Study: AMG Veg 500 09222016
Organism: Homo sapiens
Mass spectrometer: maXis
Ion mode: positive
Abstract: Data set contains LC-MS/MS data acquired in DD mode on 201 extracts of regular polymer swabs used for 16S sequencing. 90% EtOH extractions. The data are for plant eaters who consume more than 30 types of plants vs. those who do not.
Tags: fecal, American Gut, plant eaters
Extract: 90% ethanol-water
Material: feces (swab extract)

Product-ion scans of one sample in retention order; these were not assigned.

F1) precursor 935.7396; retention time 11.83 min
311.2952 124
284.2681 191
283.2633 999
255.2310 89

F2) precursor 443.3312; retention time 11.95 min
443.3314 999
441.4164 36
441.2836 150
424.3747 40
409.9078 27
399.2383 83
395.9620 58
382.8041 90
324.2838 67
324.2002 81
305.0755 87
302.7938 54
287.1559 72
255.1252 56
217.0860 99
179.1053 49
152.0774 72
149.1372 85
139.0941 69
137.1307 85
135.0745 72
119.0512 40
107.0865 56
91.0545 90

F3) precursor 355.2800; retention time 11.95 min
355.2812 999
353.2367 109
353.1862 75
352.8791 132
338.3804 200
337.3083 102
336.2032 170
331.3021 113
328.8906 64
327.2078 87
324.6854 121
320.8280 109
320.1742 121
309.1304 60
289.7993 68
275.8115 98
259.9951 124
197.1530 94
196.1448 102
189.1613 226
182.0286 117
128.0650 170
123.1163 109
109.0978 49
97.0618 106
90.9473 94
87.0447 102

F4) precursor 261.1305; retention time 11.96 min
261.1320 999
254.9171 80
208.8863 66
204.1370 98
199.1816 92
155.1069 169
143.9747 66

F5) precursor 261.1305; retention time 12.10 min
261.1303 999
259.2671 80
199.1753 89
151.9939 125
147.1197 58
138.0883 39

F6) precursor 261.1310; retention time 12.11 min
261.1309 999
259.1190 166
249.9118 79
242.8548 69
231.8944 90
201.1977 69
188.8544 58
138.0662 119

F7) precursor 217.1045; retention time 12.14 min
217.1027 999
80.9472 86

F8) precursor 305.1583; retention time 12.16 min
305.1588 999
303.3043 137
303.1462 137
285.2164 129
239.8768 104
199.1623 104
157.1045 133
123.0424 229
121.0973 129
87.0433 208

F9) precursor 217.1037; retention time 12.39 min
217.1056 999
181.1560 104
162.0105 88
151.9344 124

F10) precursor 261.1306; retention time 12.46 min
261.1296 999
259.1258 54
239.8676 72
236.8709 74
226.8942 74
199.0927 50
153.0746 66
127.0752 76

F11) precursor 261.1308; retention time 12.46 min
261.1299 999
259.1204 130
254.8961 48
249.9318 61
244.1752 34
244.0904 70
237.0336 45
236.8925 50
228.8689 93
164.9833 57
151.0911 32
143.9773 57
129.0494 64
125.0911 57
120.0669 55
113.9652 48

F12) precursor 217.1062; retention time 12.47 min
217.1050 999
198.1631 182
164.9600 133
159.0035 105
151.9378 112
79.0728 147
